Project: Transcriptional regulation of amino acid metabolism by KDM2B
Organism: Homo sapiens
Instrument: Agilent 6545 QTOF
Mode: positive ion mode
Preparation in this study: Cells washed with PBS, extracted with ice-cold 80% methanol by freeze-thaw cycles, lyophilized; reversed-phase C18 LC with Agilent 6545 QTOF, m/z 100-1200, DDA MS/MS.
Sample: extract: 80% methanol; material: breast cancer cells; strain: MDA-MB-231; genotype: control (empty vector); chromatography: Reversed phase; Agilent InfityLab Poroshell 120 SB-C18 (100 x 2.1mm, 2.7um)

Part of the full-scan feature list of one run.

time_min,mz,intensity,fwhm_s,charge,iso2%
7.76,904.671,1.4e6,5,1,-
7.76,904.871,1.4e6,6,1,-
7.76,905.073,1.4e6,6,-,-
7.76,754.061,1.2e6,5,3,-
7.76,566.175,1.2e6,5,-,-
7.76,1130.838,1.2e6,6,-,-
7.76,646.912,1.0e6,5,-,-
7.76,1130.586,9.5e5,6,2,-
7.76,754.562,8.9e5,5,-,-
7.76,905.273,8.8e5,6,-,-
7.76,647.054,7.3e5,5,-,-
7.76,565.673,6.3e5,5,-,-
7.76,1131.342,6.0e5,6,-,-
7.76,646.340,5.8e5,4,1,-
7.76,566.299,5.2e5,5,-,-
7.76,904.471,5.1e5,6,-,-
7.76,905.472,4.7e5,6,-,-
7.76,567.923,3.3e5,4,-,-
7.76,908.074,3.0e5,4,-,-
7.76,756.895,2.8e5,6,-,-
7.76,908.272,2.7e5,7,-,-
7.76,793.409,2.7e5,9,-,-
7.76,648.912,2.6e5,6,-,-
7.76,649.198,2.6e5,3,-,-
7.76,649.054,2.5e5,6,-,-
7.76,567.798,2.4e5,6,-,-
7.76,155.106,2.1e5,149,-,-
7.76,648.768,2.1e5,6,-,-
7.76,1189.356,2.0e5,8,-,-
7.76,568.174,1.9e5,5,-,-
7.76,756.728,1.9e5,6,3,-
7.76,503.266,1.8e5,2,-,-
7.76,592.315,1.8e5,4,-,-
7.76,527.497,1.8e5,4,-,-
7.76,952.287,1.6e5,6,-,-
7.78,592.682,1.2e6,6,1,-
7.78,678.065,9.9e5,5,-,-
7.78,951.487,9.6e5,9,1,-
7.78,792.907,8.3e5,9,-,-
7.78,593.434,8.0e5,5,-,-
7.78,679.779,6.3e5,9,-,-
7.78,792.741,6.2e5,10,-,-
7.78,595.058,6.1e5,4,-,-
7.78,679.922,5.6e5,8,-,-
7.78,594.807,5.5e5,8,2,-
7.78,679.636,4.6e5,9,-,-
7.78,527.274,4.6e5,4,-,-
7.78,753.893,4.5e5,6,1,-
7.78,527.052,4.0e5,5,3,-
7.78,680.066,3.9e5,6,-,-
7.78,527.163,3.7e5,4,-,-
7.78,593.559,3.7e5,4,-,-
7.78,595.182,3.6e5,8,-,-
7.78,1130.336,3.5e5,6,-,-
7.78,647.199,3.3e5,5,-,-
7.78,568.049,3.0e5,4,-,-
7.78,681.781,2.6e5,8,-,-
7.78,566.425,2.5e5,5,-,-
7.78,958.870,2.4e5,4,-,-
7.78,954.491,2.4e5,10,-,-
7.78,952.088,2.4e5,8,-,-
7.78,1186.112,2.2e5,5,-,-
7.78,908.472,2.0e5,9,-,-
7.78,954.690,2.0e5,9,-,-
7.78,526.941,1.8e5,4,-,-
7.78,907.672,1.7e5,6,1,-
7.78,980.499,1.6e5,6,-,-
7.79,204.123,8.6e5,10,1,-
7.79,1184.357,7.2e5,6,-,-
7.79,323.686,2.1e5,4,2,-
7.79,791.242,1.9e5,6,-,-
7.79,958.669,1.8e5,6,-,-
7.80,394.197,9.0e5,4,1,-
7.80,503.155,1.6e5,4,-,-
7.81,790.909,1.1e6,6,-,-
7.81,584.932,6.1e5,4,3,-
7.81,1185.860,4.6e5,6,-,-
7.81,876.895,2.9e5,4,2,-
7.81,817.416,2.0e5,2,-,-
7.81,793.574,1.7e5,8,-,-
7.81,787.571,1.5e5,2,-,-
7.82,951.285,1.2e6,9,-,-
7.82,951.086,8.4e5,9,-,-
7.82,951.689,7.8e5,8,-,-
7.82,793.075,6.9e5,9,-,-
7.82,594.932,6.2e5,8,-,-
7.82,951.888,5.2e5,9,-,-
7.82,954.089,4.6e5,10,-,-
7.82,680.209,2.8e5,7,-,-
7.82,795.411,2.8e5,10,-,-
7.82,1188.858,2.7e5,10,-,-
7.82,1188.606,2.2e5,9,2,-
7.82,596.683,2.2e5,9,-,-
7.82,596.559,1.9e5,6,2,-
7.82,681.924,1.5e5,11,-,-
7.83,793.240,5.0e5,8,-,-
7.85,950.888,4.6e5,10,-,-
7.85,127.039,2.0e5,7,-,-
7.85,333.683,1.6e5,4,-,-
7.86,184.096,3.8e5,5,-,-
7.86,679.494,2.5e5,8,-,-
7.86,950.690,2.1e5,6,-,-
7.86,679.352,1.8e5,6,-,-
7.87,375.223,4.0e5,4,-,-
7.87,954.291,3.9e5,9,-,-
7.87,167.106,2.3e5,152,-,-
7.87,277.635,1.5e5,4,-,-
7.87,792.410,1.5e5,6,-,-
7.87,596.810,1.5e5,9,-,-
7.88,371.207,5.9e5,4,2,-
7.88,277.118,5.0e5,4,-,-
7.88,792.574,3.8e5,10,-,-
7.88,446.258,2.9e5,4,1,-
7.88,594.683,2.5e5,11,-,-
7.88,320.169,2.5e5,54,1,-
7.88,795.242,2.3e5,6,3,-
7.88,524.254,2.2e5,5,1,-
7.88,366.201,2.2e5,5,1,-
7.88,260.148,1.9e5,16,-,-
7.88,540.247,1.8e5,4,1,-
7.88,316.175,1.6e5,35,-,-
7.89,415.253,5.1e5,5,1,-
7.89,412.208,3.6e5,6,-,-
7.89,460.311,3.6e5,4,1,-
7.89,476.287,2.8e5,4,1,-
7.89,292.174,1.5e5,10,-,-
7.92,206.081,1.1e6,5,1,-
7.92,314.196,2.5e5,13,1,-
7.92,127.112,2.0e5,3,-,-
7.93,274.164,1.2e6,19,1,-
7.93,286.164,3.1e5,18,1,-
7.93,514.256,1.8e5,4,2,-
7.94,439.581,2.1e5,4,-,-
7.94,439.413,1.5e5,4,3,-
7.95,302.196,9.1e5,19,1,-
7.95,527.295,3.7e5,6,-,-
7.95,658.868,3.7e5,6,2,-
7.95,248.148,3.3e5,215,1,-
7.95,527.094,3.1e5,6,-,-
7.95,527.496,3.1e5,6,-,-
7.95,373.244,1.9e5,4,-,-
7.95,877.820,1.8e5,4,3,-
7.96,217.106,3.5e5,6,-,-
7.96,658.616,3.2e5,6,2,-
7.97,988.109,4.8e5,6,-,-
7.97,706.081,3.1e5,6,-,-
7.97,706.511,1.9e5,6,-,-
7.97,618.198,1.8e5,6,-,-
7.97,292.139,1.5e5,5,-,-
7.99,465.277,4.9e5,4,2,-
7.99,465.528,4.9e5,4,-,-
7.99,233.186,4.9e5,5,-,-
7.99,823.593,4.5e5,7,-,-
7.99,188.128,4.3e5,7,1,-
7.99,991.513,4.1e5,4,-,-
7.99,988.514,4.1e5,6,-,-
7.99,987.910,3.5e5,6,1,-
7.99,294.919,3.5e5,324,-,-
7.99,991.110,3.5e5,4,1,-
7.99,231.170,3.4e5,4,-,-
7.99,113.060,3.3e5,6,-,-
7.99,186.112,3.0e5,4,-,-
7.99,826.260,2.7e5,4,-,-
7.99,705.938,2.5e5,6,-,-
7.99,824.096,2.2e5,6,-,-
7.99,127.039,2.0e5,33,-,-
7.99,708.510,1.7e5,4,-,-
7.99,826.594,1.6e5,5,-,-
7.99,202.143,1.5e5,13,-,-
8.00,667.092,5.9e5,4,2,-
8.00,988.314,4.8e5,6,-,-
8.00,666.840,4.4e5,4,2,-
8.00,991.313,4.3e5,4,1,-
8.00,706.225,3.7e5,6,-,-
8.00,823.429,3.5e5,6,2,-
8.00,888.787,2.9e5,4,3,-
8.00,991.713,2.9e5,4,-,-
8.00,826.091,2.7e5,4,3,-
8.00,988.713,2.3e5,6,-,-
8.00,708.367,2.1e5,4,-,-
8.00,991.913,1.9e5,4,-,-
8.00,166.086,1.7e5,111,-,-
8.00,987.710,1.6e5,6,-,-
8.01,706.369,2.6e5,6,-,-
8.01,617.947,2.4e5,6,-,-
8.01,803.392,2.1e5,4,2,-
8.01,617.823,1.7e5,5,-,-
8.01,823.260,1.7e5,6,1,-
8.02,120.081,5.1e5,4,-,-
8.03,823.760,4.4e5,7,-,-
8.03,457.252,3.4e5,5,2,-
8.03,252.574,2.1e5,17,-,-
8.06,688.295,3.3e5,5,1,-
8.06,177.112,2.7e5,5,-,-
8.06,369.229,1.7e5,5,3,-
8.08,260.149,1.7e5,23,-,-
8.08,216.149,1.5e5,20,2,-
8.10,285.944,2.7e5,22,-,-
8.10,848.382,2.7e5,4,2,-
8.10,360.201,2.3e5,29,-,-
8.10,332.169,1.8e5,6,1,-
8.12,410.173,5.5e5,4,1,-
8.12,212.598,3.0e5,4,-,-
8.12,346.186,1.9e5,65,1,-
8.13,394.178,5.0e5,5,1,-
8.13,90.092,2.2e5,504,-,-
8.13,382.179,2.2e5,4,-,-
8.13,130.159,1.8e5,8,-,-
8.14,285.609,4.6e5,23,-,-
8.15,238.107,5.2e5,4,-,-
8.18,266.159,2.1e5,33,-,-
8.18,416.248,1.5e5,4,-,-
8.18,481.210,1.5e5,4,1,-
8.19,236.112,6.8e5,4,1,-
8.19,264.143,2.8e5,6,-,-
8.19,258.152,2.3e5,4,2,-
8.19,147.138,1.7e5,6,-,-
8.20,475.239,4.9e5,4,1,-
8.20,602.320,2.3e5,4,3,-
8.20,717.111,2.1e5,4,-,-
8.20,269.138,1.6e5,26,-,-
8.21,778.133,1.6e5,3,2,-
8.22,364.232,2.2e5,21,-,-
8.22,784.595,1.9e5,5,-,-
8.22,777.883,1.8e5,4,2,-
8.22,905.382,1.6e5,5,-,-
8.24,840.781,2.7e5,7,-,-
8.24,735.685,2.5e5,6,-,-
8.24,784.729,1.7e5,9,-,-
8.24,980.494,1.5e5,4,-,-
8.25,179.063,8.2e5,503,-,-
8.25,599.346,4.4e5,5,2,-
8.26,257.185,6.1e5,6,-,-
8.26,218.138,3.7e5,31,-,-
8.26,306.226,2.4e5,8,1,-
8.26,905.228,2.2e5,7,-,-
8.26,840.496,2.2e5,6,-,-
8.28,490.284,2.0e5,4,-,-
8.28,342.238,1.6e5,4,-,-
8.29,392.161,5.0e5,4,1,-
8.29,459.279,3.9e5,5,1,-
8.29,529.229,2.7e5,6,1,-
8.29,504.338,2.4e5,4,1,-
8.29,520.314,2.2e5,4,-,-
8.31,830.001,2.5e5,4,-,-
8.31,830.200,2.1e5,6,-,-
8.31,1037.247,1.9e5,6,2,-
8.31,830.399,1.8e5,6,-,-
8.31,412.209,1.8e5,6,-,-
8.32,146.060,3.3e5,3,-,-
8.32,909.062,1.5e5,7,-,-
8.33,451.255,5.0e5,5,1,-
8.33,571.296,1.9e5,5,2,-
8.34,909.460,1.6e5,5,-,-
8.35,226.158,4.9e5,6,-,-
8.35,292.174,1.9e5,47,-,-
8.35,348.194,1.7e5,3,-,-
8.35,909.262,1.6e5,6,-,-
8.35,197.006,1.5e5,10,-,-
8.35,306.226,1.5e5,3,-,-
8.37,948.461,7.7e5,4,-,-
8.37,290.195,5.5e5,21,-,-
8.37,947.962,3.9e5,5,1,-
8.37,758.970,3.0e5,5,-,-
8.37,89.079,2.6e5,373,-,-
8.37,860.168,1.8e5,4,-,-
8.37,859.920,1.8e5,4,2,-
8.37,487.788,1.5e5,4,2,-
8.38,948.211,7.0e5,4,2,-
8.38,758.771,2.9e5,5,-,-
8.38,759.172,2.0e5,5,-,-
8.38,758.572,1.6e5,4,-,-
8.39,313.154,5.6e5,4,1,-
8.39,745.401,5.1e5,6,3,-
8.39,332.206,3.1e5,6,-,-
8.39,360.237,2.9e5,3,1,-
8.39,182.190,2.8e5,5,-,-
8.39,700.393,2.2e5,5,2,-
8.39,460.120,1.6e5,5,-,-
8.40,546.308,7.6e5,4,2,-
8.40,364.222,3.6e5,4,1,-
8.41,276.144,6.2e5,13,1,-
8.41,136.062,2.3e5,100,-,-
8.42,304.175,7.5e5,14,1,-
8.42,684.785,2.3e5,4,2,-
8.42,191.154,1.7e5,219,-,-
8.42,563.314,1.7e5,5,1,-
8.42,1121.909,1.5e5,5,1,-
8.42,530.274,1.5e5,3,-,-
8.44,706.361,3.2e5,3,3,-
8.44,438.230,2.4e5,5,1,-
8.44,692.783,2.0e5,4,2,-
8.45,192.122,4.5e5,6,-,-
8.45,111.081,2.4e5,43,-,-
8.45,189.112,1.8e5,7,-,-
8.46,203.127,2.7e5,7,-,-
8.47,158.117,3.8e5,4,-,-
8.48,201.112,1.8e5,33,-,-
8.49,176.143,2.6e5,56,-,-
8.53,128.107,5.4e5,32,-,-
8.53,276.180,3.4e5,10,-,-
8.53,139.112,1.5e5,11,-,-
8.54,344.254,1.8e5,3,-,-
8.54,316.175,1.5e5,9,-,-
8.55,109.101,8.1e5,6,-,-
8.55,127.112,2.9e5,4,-,-
8.59,657.730,6.0e5,4,3,-
8.59,249.494,3.9e5,57,-,-
8.59,360.237,3.6e5,9,1,-
8.59,288.180,2.4e5,8,-,-
8.59,493.799,2.4e5,4,-,-
8.59,406.243,1.9e5,13,1,-
8.59,493.549,1.8e5,4,2,-
8.59,197.006,1.6e5,8,-,-
8.60,332.206,3.9e5,32,-,-
8.60,434.273,1.8e5,14,1,-
8.61,549.313,1.9e5,5,-,-
8.62,113.096,2.4e5,6,-,-
8.62,127.039,1.8e5,29,-,-
8.64,559.797,1.8e5,4,2,-
8.65,366.175,2.2e5,5,-,-
8.65,176.143,1.8e5,9,-,-
8.65,534.312,1.6e5,4,1,-
8.66,359.228,1.3e6,4,-,-
8.66,331.988,1.2e6,68,3,-
8.66,550.113,4.3e5,5,-,-
8.66,503.305,2.7e5,4,1,-
8.66,458.428,2.3e5,5,3,-
8.66,374.216,1.6e5,60,-,-
8.66,316.226,1.6e5,7,-,-
8.67,549.912,5.2e5,5,-,-
8.67,249.243,5.2e5,67,2,-
8.67,194.117,4.9e5,349,-,-
8.67,687.139,4.4e5,6,2,-
8.67,686.888,3.5e5,5,2,-
8.67,232.154,3.4e5,28,1,-
8.67,549.710,3.1e5,5,1,-
8.67,652.311,2.6e5,4,3,-
8.67,550.312,2.1e5,4,-,-
8.67,497.479,1.6e5,58,-,-
8.67,346.222,1.6e5,4,-,-
8.67,458.261,1.5e5,6,3,-
8.68,471.282,4.7e5,4,1,-
8.68,320.206,2.2e5,43,-,-
8.68,155.070,2.0e5,3,-,-
8.70,190.107,2.0e5,6,-,-
8.72,381.100,1.3e6,5,2,-
8.72,382.098,1.7e5,5,2,-
8.73,274.201,7.6e5,11,1,-
8.74,238.107,1.4e6,5,-,-
8.74,246.169,7.3e5,11,1,-
8.74,330.190,2.1e5,50,-,-
8.74,229.143,2.0e5,11,-,-
8.74,299.625,2.0e5,27,-,-
8.76,502.511,2.0e5,4,-,-
8.77,366.175,3.8e5,4,1,-
8.77,669.345,2.5e5,4,3,-
8.77,502.261,1.6e5,4,2,-
8.78,350.207,5.5e5,4,1,-
8.78,276.144,4.1e5,13,1,-
8.78,288.195,2.4e5,23,-,-
8.79,160.005,3.5e5,86,-,-
8.79,143.106,3.5e5,6,-,-
8.79,97.065,2.6e5,237,-,-
8.80,344.254,4.5e5,5,1,-
8.81,316.225,1.8e5,7,-,-
8.83,373.243,1.4e6,4,-,-
8.83,335.105,5.6e5,5,-,-
8.83,536.804,2.4e5,5,2,-
8.83,272.131,1.8e5,4,-,-
8.83,460.120,1.7e5,4,1,-
8.84,380.164,5.3e5,6,1,-
8.84,160.042,5.3e5,3,-,-
8.85,104.107,4.1e5,14,-,-
8.85,346.222,1.8e5,26,-,-
8.87,418.242,1.9e5,12,-,-
8.89,826.648,1.9e5,4,-,-
8.89,390.211,1.6e5,59,-,-
8.90,272.034,2.4e5,4,-,-
8.90,240.008,2.2e5,4,-,-
8.91,316.175,1.6e5,9,-,-
8.92,284.665,5.8e5,4,2,-
8.92,568.323,1.6e5,4,1,-
8.93,167.106,2.5e5,22,-,-
8.93,409.143,1.5e5,4,1,36
8.95,583.557,2.8e5,5,2,-
8.95,274.164,2.1e5,38,-,-
8.95,587.555,1.8e5,4,2,-
8.96,583.306,2.4e5,5,2,-
8.96,777.405,1.5e5,6,3,-
8.97,258.170,5.3e5,6,-,-
8.97,366.201,4.8e5,4,1,6
8.97,303.227,4.1e5,5,-,-
8.98,286.201,1.5e5,20,-,-
8.98,547.331,1.5e5,5,1,-
8.99,644.798,2.2e5,4,2,-
8.99,664.344,1.5e5,4,2,-
9.00,364.232,2.9e5,12,-,-
9.00,336.200,2.4e5,18,1,-
9.00,830.443,2.1e5,5,3,-
